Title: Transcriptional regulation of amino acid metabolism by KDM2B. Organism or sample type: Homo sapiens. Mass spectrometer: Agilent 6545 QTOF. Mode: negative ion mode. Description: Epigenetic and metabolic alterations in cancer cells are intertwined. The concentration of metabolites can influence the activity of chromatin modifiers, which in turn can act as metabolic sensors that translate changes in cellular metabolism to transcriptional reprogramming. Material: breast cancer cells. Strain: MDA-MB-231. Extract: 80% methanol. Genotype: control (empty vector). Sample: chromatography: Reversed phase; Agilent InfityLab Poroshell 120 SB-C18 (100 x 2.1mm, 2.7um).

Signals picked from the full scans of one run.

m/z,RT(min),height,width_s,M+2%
290.9693,1.34,6.7e4,3,-
502.6338,1.34,6.7e4,5,-
372.7938,1.34,6.3e4,4,-
420.9265,1.34,6.2e4,4,-
542.8916,1.34,5.3e4,4,-
817.9077,1.34,4.8e4,4,-
526.6591,1.34,4.6e4,6,-
737.0256,1.34,4.4e4,5,-
577.3577,1.34,4.3e4,4,-
461.9676,1.34,4.0e4,3,-
430.7525,1.34,3.9e4,4,-
390.9819,1.34,3.9e4,4,-
479.4287,1.34,3.7e4,4,-
432.7497,1.34,3.7e4,4,-
805.9753,1.36,2.7e5,7,-
287.0524,1.36,2.6e5,9,-
140.9116,1.36,2.1e5,6,-
482.9354,1.36,1.9e5,6,-
208.0280,1.36,1.2e5,6,-
717.0182,1.36,1.1e5,4,-
170.8322,1.36,1.1e5,4,-
861.8872,1.36,9.9e4,4,-
688.5385,1.36,9.4e4,4,-
807.9696,1.36,9.2e4,4,-
308.9780,1.36,8.9e4,6,-
221.0595,1.36,7.9e4,4,-
470.9831,1.36,7.8e4,10,-
476.8894,1.36,7.4e4,4,-
376.8357,1.36,7.2e4,7,-
859.8931,1.36,6.9e4,4,-
380.0161,1.36,6.6e4,6,-
538.8888,1.36,6.5e4,6,-
382.7215,1.36,6.4e4,6,-
607.5452,1.36,6.4e4,4,-
567.3664,1.36,5.3e4,4,-
923.8908,1.36,5.1e4,3,-
921.8930,1.36,5.1e4,6,-
526.5175,1.36,5.1e4,3,-
566.3678,1.36,4.8e4,4,-
646.9867,1.36,4.0e4,4,-
478.8863,1.36,3.9e4,4,-
761.9474,1.36,3.9e4,4,-
115.9193,1.36,3.8e4,4,-
560.5920,1.36,3.7e4,4,-
116.9273,1.37,2.8e5,4,-
657.0374,1.37,2.8e5,4,-
424.9775,1.37,2.6e5,7,-
587.0302,1.37,2.5e5,9,-
803.9276,1.37,2.3e5,4,-
628.5576,1.37,2.1e5,5,-
801.9326,1.37,2.0e5,6,-
202.0716,1.37,1.6e5,6,-
274.1048,1.37,1.5e5,7,-
226.9489,1.37,9.8e4,6,-
657.5372,1.37,9.6e4,4,-
677.0458,1.37,9.6e4,4,-
707.9963,1.37,9.2e4,5,-
701.9906,1.37,8.9e4,7,-
715.9941,1.37,8.3e4,3,-
604.0590,1.37,7.8e4,8,-
540.8942,1.37,7.6e4,5,-
205.8391,1.37,7.5e4,6,-
580.1657,1.37,7.0e4,7,-
622.0689,1.37,6.5e4,8,-
207.8360,1.37,6.2e4,6,-
714.9961,1.37,6.2e4,4,-
555.4967,1.37,6.1e4,3,-
759.9489,1.37,5.8e4,4,-
584.4757,1.37,5.5e4,4,-
654.0969,1.37,5.1e4,4,-
283.0546,1.37,5.0e4,3,-
686.5174,1.37,4.7e4,3,-
656.0759,1.38,1.5e5,7,-
696.0463,1.38,1.4e5,4,-
218.8733,1.38,1.4e5,7,-
644.0307,1.38,1.3e5,6,-
176.0361,1.38,1.0e5,4,-
418.1125,1.38,9.0e4,4,-
316.8322,1.38,7.3e4,4,-
638.0648,1.38,7.0e4,5,-
655.0690,1.38,6.1e4,7,-
409.0762,1.38,5.8e4,5,-
249.9923,1.38,5.3e4,4,-
636.0447,1.38,5.1e4,4,-
717.5181,1.38,4.9e4,4,-
276.0258,1.38,4.9e4,3,-
298.8878,1.38,4.2e4,3,-
162.9770,1.39,9.8e4,6,-
357.1046,1.39,8.2e4,4,-
539.1399,1.39,5.9e4,4,-
247.0935,1.40,2.0e5,4,-
162.0398,1.40,1.3e5,4,-
200.0556,1.40,8.7e4,11,-
116.0339,1.40,8.4e4,11,-
342.0536,1.40,7.4e4,2,-
456.0764,1.41,3.1e5,5,-
189.0204,1.41,2.8e5,3,-
918.9991,1.41,2.8e5,3,-
380.0036,1.41,2.7e5,3,-
580.0490,1.41,2.4e5,3,-
573.9512,1.41,1.5e5,3,-
616.0240,1.41,1.4e5,3,-
476.0236,1.41,1.3e5,3,-
207.0504,1.41,1.3e5,17,-
158.0132,1.41,1.3e5,6,-
669.9116,1.41,1.2e5,3,-
326.0652,1.41,1.1e5,3,-
219.0311,1.41,9.9e4,3,-
420.0236,1.41,9.7e4,3,-
380.1202,1.41,9.4e4,3,-
474.0427,1.41,8.9e4,3,-
575.9498,1.41,8.6e4,3,-
88.0025,1.41,7.5e4,9,-
465.9824,1.41,7.4e4,7,-
578.5142,1.41,7.4e4,6,-
188.0242,1.41,7.3e4,3,-
229.0826,1.41,6.4e4,3,-
601.0089,1.41,5.9e4,7,-
386.0169,1.43,3.4e5,3,-
132.0291,1.43,3.3e5,3,-
243.0274,1.43,3.2e5,4,-
119.0337,1.43,2.3e5,8,-
976.9829,1.43,2.1e5,4,-
477.9840,1.43,2.1e5,4,-
771.0559,1.43,2.0e5,3,-
973.0106,1.43,1.3e5,3,-
336.0510,1.43,1.3e5,3,-
438.0827,1.43,9.1e4,3,-
1033.1037,1.43,8.4e4,4,-
643.9577,1.43,7.4e4,4,-
702.1200,1.43,6.1e4,3,-
390.0328,1.43,4.9e4,3,-
481.9776,1.44,2.7e5,13,-
497.1023,1.44,2.3e5,4,-
547.9567,1.44,2.0e5,4,-
539.9937,1.44,1.6e5,5,-
949.0127,1.44,1.3e5,3,-
345.1420,1.44,9.3e4,4,-
998.9649,1.44,6.5e4,3,-
265.0371,1.44,6.4e4,4,-
913.1581,1.44,5.4e4,3,-
535.0376,1.44,4.1e4,13,-
230.9909,1.45,3.4e5,3,-
913.0126,1.45,1.5e5,3,-
216.0191,1.45,1.3e5,5,-
852.0099,1.45,1.2e5,4,-
346.1252,1.45,8.8e4,5,-
102.0182,1.45,8.0e4,6,-
641.9431,1.45,7.8e4,5,-
638.0309,1.45,7.3e4,5,-
310.9995,1.46,3.4e5,3,-
346.9768,1.46,3.2e5,3,-
772.0411,1.46,3.1e5,3,-
482.9615,1.46,3.0e5,14,-
332.9394,1.46,2.8e5,3,-
445.0208,1.46,2.7e5,3,-
647.9289,1.46,2.5e5,9,-
683.9748,1.46,2.5e5,3,-
222.9829,1.46,2.4e5,4,-
561.9772,1.46,2.2e5,6,-
408.9767,1.46,1.9e5,3,-
762.0772,1.46,1.7e5,3,-
766.0533,1.46,1.7e5,2,-
830.0267,1.46,1.4e5,3,-
794.0220,1.46,1.1e5,3,-
764.0518,1.46,1.1e5,4,-
788.0350,1.46,9.7e4,2,-
348.9731,1.46,9.5e4,3,-
510.0045,1.46,8.3e4,6,-
304.9912,1.46,7.7e4,3,-
203.1028,1.46,7.5e4,3,-
248.9310,1.47,3.4e5,4,-
250.9285,1.47,2.4e5,4,-
235.0264,1.47,1.9e5,5,-
620.0007,1.47,1.7e5,3,-
144.0288,1.47,1.6e5,4,-
354.9212,1.47,1.4e5,4,-
536.9913,1.47,1.3e5,3,-
522.9544,1.47,1.1e5,5,-
98.9544,1.47,1.0e5,11,-
579.9152,1.47,9.7e4,4,-
346.0210,1.47,8.1e4,3,-
873.9880,1.47,7.8e4,6,-
297.0704,1.47,7.7e4,5,-
784.0613,1.47,7.2e4,4,-
126.0184,1.47,6.9e4,4,-
544.9353,1.47,6.9e4,4,-
677.9643,1.47,6.1e4,3,-
350.9499,1.47,4.7e4,3,-
288.0533,1.48,3.1e5,4,-
302.0496,1.48,2.9e5,3,-
111.0185,1.48,2.2e5,6,-
549.9532,1.48,2.2e5,10,-
521.9583,1.48,2.1e5,6,-
272.9105,1.48,1.8e5,3,-
438.9464,1.48,1.6e5,4,-
587.9265,1.48,1.2e5,8,-
328.8716,1.48,1.0e5,3,-
543.9440,1.48,9.7e4,11,-
360.0076,1.48,7.9e4,3,-
